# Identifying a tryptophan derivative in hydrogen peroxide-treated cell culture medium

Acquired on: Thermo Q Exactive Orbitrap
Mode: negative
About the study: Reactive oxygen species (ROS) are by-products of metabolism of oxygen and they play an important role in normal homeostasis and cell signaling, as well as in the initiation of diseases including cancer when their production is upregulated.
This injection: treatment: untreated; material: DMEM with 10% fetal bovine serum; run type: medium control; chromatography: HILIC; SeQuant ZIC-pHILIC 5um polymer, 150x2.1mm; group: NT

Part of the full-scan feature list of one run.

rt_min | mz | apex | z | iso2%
10.60 | 89.0078 | 5.6e4 | - | -
10.60 | 126.9970 | 5.4e4 | - | -
10.60 | 472.1359 | 5.4e4 | - | -
10.60 | 327.4856 | 5.4e4 | - | -
10.60 | 294.1604 | 5.0e4 | - | -
10.60 | 293.9771 | 4.9e4 | - | -
10.60 | 806.2799 | 4.0e4 | - | -
10.60 | 317.1118 | 3.9e4 | - | -
10.60 | 357.9816 | 3.8e4 | - | -
10.60 | 72.9305 | 3.6e4 | - | -
10.60 | 135.0747 | 3.4e4 | - | -
10.60 | 513.9964 | 3.4e4 | - | -
10.60 | 196.0642 | 3.0e4 | - | -
10.60 | 328.0490 | 3.0e4 | - | -
10.60 | 519.9880 | 3.0e4 | - | -
10.60 | 405.9923 | 3.0e4 | - | -
10.60 | 229.9556 | 3.0e4 | - | -
10.60 | 233.0429 | 2.5e4 | - | -
10.63 | 119.0533 | 2.5e5 | - | -
10.63 | 199.9696 | 1.7e5 | - | -
10.63 | 125.0000 | 1.7e5 | - | -
10.63 | 108.9187 | 1.6e5 | - | -
10.63 | 291.9825 | 1.5e5 | - | -
10.63 | 106.9216 | 1.5e5 | - | -
10.63 | 127.9423 | 1.3e5 | - | -
10.63 | 165.0395 | 1.3e5 | - | -
10.63 | 91.9656 | 9.5e4 | - | -
10.63 | 330.4814 | 7.2e4 | - | -
10.63 | 178.9488 | 7.0e4 | - | -
10.63 | 411.9834 | 6.8e4 | - | -
10.63 | 358.9801 | 6.6e4 | - | -
10.63 | 110.9157 | 6.1e4 | - | -
10.63 | 352.9890 | 5.2e4 | - | -
10.63 | 152.9949 | 5.2e4 | - | -
10.63 | 146.9659 | 5.1e4 | - | -
10.63 | 458.9961 | 4.8e4 | - | -
10.63 | 307.9738 | 4.7e4 | - | -
10.63 | 231.9524 | 4.5e4 | - | -
10.63 | 176.9518 | 4.4e4 | - | -
10.63 | 114.7524 | 3.9e4 | - | -
10.63 | 353.5437 | 3.6e4 | - | -
10.63 | 607.1357 | 3.5e4 | - | -
10.63 | 233.9495 | 2.8e4 | - | -
10.63 | 898.7342 | 2.7e4 | - | -
10.63 | 295.0798 | 2.5e4 | - | -
10.63 | 157.1310 | 2.4e4 | - | -
10.65 | 168.0423 | 1.9e5 | - | -
10.65 | 250.0930 | 1.2e5 | - | -
10.65 | 99.9691 | 1.1e5 | - | -
10.65 | 252.9732 | 1.0e5 | - | -
10.65 | 195.1003 | 7.3e4 | - | -
10.65 | 355.9844 | 6.4e4 | - | -
10.65 | 110.9843 | 6.3e4 | - | -
10.65 | 204.0330 | 5.7e4 | - | -
10.65 | 78.9579 | 5.6e4 | - | -
10.65 | 218.0397 | 5.2e4 | - | -
10.65 | 117.0546 | 4.5e4 | - | -
10.65 | 181.0266 | 3.6e4 | - | -
10.65 | 204.0296 | 3.4e4 | - | -
10.65 | 166.0267 | 3.4e4 | - | -
10.65 | 461.7704 | 3.3e4 | - | -
10.65 | 180.9458 | 3.3e4 | - | -
10.65 | 186.9989 | 2.9e4 | - | -
10.65 | 309.1092 | 2.5e4 | - | -
10.65 | 219.0362 | 2.5e4 | - | -
10.67 | 103.9978 | 1.2e5 | - | -
10.67 | 352.0280 | 7.5e4 | - | -
10.67 | 241.0289 | 7.2e4 | - | -
10.67 | 264.1218 | 5.7e4 | - | -
10.67 | 383.1005 | 5.3e4 | - | -
10.67 | 226.2690 | 3.5e4 | - | -
10.67 | 112.9630 | 3.1e4 | - | -
10.67 | 577.0299 | 2.6e4 | - | -
10.67 | 308.0143 | 2.5e4 | - | -
10.70 | 68.9946 | 1.8e5 | - | -
10.70 | 98.9834 | 1.4e5 | - | -
10.70 | 316.1150 | 1.1e5 | - | -
10.70 | 307.1148 | 8.2e4 | - | -
10.70 | 181.0839 | 7.0e4 | - | -
10.70 | 173.8302 | 6.9e4 | - | -
10.70 | 144.0656 | 5.6e4 | - | -
10.70 | 159.0371 | 4.3e4 | - | -
10.70 | 205.0520 | 4.1e4 | - | -
10.70 | 176.0556 | 4.0e4 | - | -
10.70 | 187.0968 | 3.6e4 | - | -
10.70 | 905.0714 | 3.6e4 | - | -
10.70 | 113.0060 | 3.0e4 | - | -
10.70 | 133.8875 | 2.7e4 | - | -
10.73 | 87.0077 | 2.4e5 | - | -
10.73 | 318.0420 | 2.0e5 | - | -
10.73 | 168.0351 | 1.6e5 | - | -
10.73 | 130.0499 | 1.5e5 | - | -
10.73 | 159.0652 | 1.2e5 | - | -
10.73 | 117.0194 | 8.7e4 | - | -
10.73 | 699.0774 | 8.6e4 | - | -
10.73 | 320.0391 | 7.6e4 | - | -
10.73 | 173.0811 | 7.4e4 | - | -
10.73 | 72.0079 | 7.3e4 | - | -
10.73 | 698.0806 | 7.1e4 | - | -
10.73 | 88.0029 | 6.4e4 | - | -
10.73 | 220.0278 | 6.2e4 | - | -
10.73 | 158.0813 | 6.1e4 | - | -
10.73 | 325.1261 | 6.0e4 | - | -
10.73 | 99.0076 | 5.9e4 | - | -
10.73 | 347.0751 | 5.7e4 | - | -
10.73 | 89.0386 | 5.5e4 | - | -
10.73 | 375.1540 | 5.2e4 | - | -
10.73 | 122.0569 | 4.8e4 | - | -
10.73 | 171.0659 | 4.7e4 | - | -
10.73 | 314.9054 | 4.3e4 | - | -
10.73 | 140.0707 | 4.2e4 | - | -
10.73 | 156.0656 | 3.9e4 | - | -
10.73 | 279.3436 | 3.6e4 | - | -
10.73 | 215.0676 | 3.6e4 | - | -
10.73 | 508.3884 | 3.6e4 | - | -
10.73 | 308.2098 | 3.2e4 | - | -
10.73 | 112.9982 | 3.2e4 | - | -
10.73 | 133.8866 | 2.7e4 | - | -
10.73 | 100.5639 | 2.7e4 | - | -
10.73 | 115.4433 | 2.4e4 | - | -
10.73 | 231.0982 | 2.4e4 | - | -
10.73 | 138.0299 | 2.3e4 | - | -
10.76 | 245.0948 | 1.6e5 | - | -
10.76 | 142.0499 | 1.5e5 | - | -
10.76 | 330.9191 | 1.1e5 | - | -
10.76 | 119.0469 | 1.1e5 | - | -
10.76 | 78.9177 | 1.0e5 | - | -
10.76 | 169.8327 | 8.7e4 | - | -
10.76 | 700.0760 | 8.7e4 | 1 | -
10.76 | 100.9699 | 7.9e4 | - | -
10.76 | 97.0207 | 7.5e4 | - | -
10.76 | 312.9084 | 7.1e4 | - | -
10.76 | 305.1039 | 7.0e4 | - | -
10.76 | 118.1195 | 6.9e4 | - | -
10.76 | 368.1089 | 6.1e4 | - | -
10.76 | 127.0138 | 5.9e4 | - | -
10.76 | 322.0491 | 5.7e4 | - | -
10.76 | 160.0428 | 5.6e4 | - | -
10.76 | 175.9962 | 5.0e4 | - | -
10.76 | 286.0724 | 5.0e4 | - | -
10.76 | 229.9481 | 4.8e4 | - | -
10.76 | 332.9160 | 4.7e4 | - | -
10.76 | 322.0951 | 3.2e4 | - | -
10.76 | 113.0065 | 2.8e4 | - | -
10.76 | 78.9492 | 2.8e4 | - | -
10.76 | 329.9227 | 2.6e4 | - | -
10.76 | 246.0747 | 2.6e4 | - | -
10.76 | 664.0987 | 2.5e4 | - | -
10.78 | 80.9157 | 1.3e5 | - | -
10.78 | 98.9482 | 1.3e5 | - | -
10.78 | 102.0185 | 1.2e5 | - | -
10.78 | 178.0059 | 1.2e5 | - | -
10.78 | 137.0234 | 1.1e5 | - | -
10.78 | 160.8411 | 9.7e4 | - | -
10.78 | 108.9364 | 8.5e4 | - | -
10.78 | 162.8382 | 8.4e4 | - | -
10.78 | 318.0101 | 8.3e4 | - | -
10.78 | 245.0432 | 7.3e4 | - | -
10.78 | 229.0249 | 7.3e4 | - | -
10.78 | 190.0138 | 6.7e4 | - | -
10.78 | 311.0331 | 5.9e4 | - | -
10.78 | 105.0182 | 4.6e4 | - | -
10.78 | 92.9588 | 4.3e4 | - | -
10.78 | 155.0704 | 4.3e4 | - | -
10.78 | 170.9961 | 3.9e4 | - | -
10.78 | 203.0797 | 3.4e4 | - | -
10.78 | 662.1043 | 3.3e4 | - | -
10.78 | 150.0551 | 3.3e4 | - | -
10.78 | 170.0813 | 3.3e4 | - | -
10.78 | 628.5241 | 3.2e4 | - | -
10.78 | 72.9920 | 3.1e4 | - | -
10.78 | 79.3923 | 3.0e4 | - | -
10.78 | 663.1016 | 2.9e4 | - | -
10.78 | 170.7917 | 2.8e4 | - | -
10.78 | 300.0022 | 2.7e4 | - | -
10.78 | 189.0299 | 2.6e4 | - | -
10.81 | 116.0342 | 2.5e5 | - | -
10.81 | 283.0298 | 2.2e5 | - | -
10.81 | 270.0654 | 1.5e5 | - | -
10.81 | 217.0876 | 1.3e5 | - | -
10.81 | 131.0451 | 9.8e4 | - | -
10.81 | 167.8359 | 9.1e4 | - | -
10.81 | 295.0553 | 8.9e4 | - | -
10.81 | 215.2042 | 8.6e4 | - | -
10.81 | 157.0495 | 7.5e4 | - | -
10.81 | 152.8711 | 5.4e4 | - | -
10.81 | 211.9732 | 4.9e4 | - | -
10.81 | 282.0334 | 4.8e4 | - | -
10.81 | 175.0602 | 4.8e4 | - | -
10.81 | 154.8681 | 4.2e4 | - | -
10.81 | 360.0113 | 4.0e4 | - | -
10.81 | 170.0450 | 3.5e4 | - | -
10.81 | 396.9842 | 3.3e4 | - | -
10.81 | 132.0421 | 2.6e4 | - | -
10.83 | 260.9802 | 1.8e5 | - | -
10.83 | 258.9822 | 1.6e5 | - | -
10.83 | 219.0635 | 1.5e5 | - | -
10.83 | 293.0103 | 1.5e5 | - | -
10.83 | 272.0543 | 1.5e5 | - | -
10.83 | 218.0664 | 1.3e5 | - | -
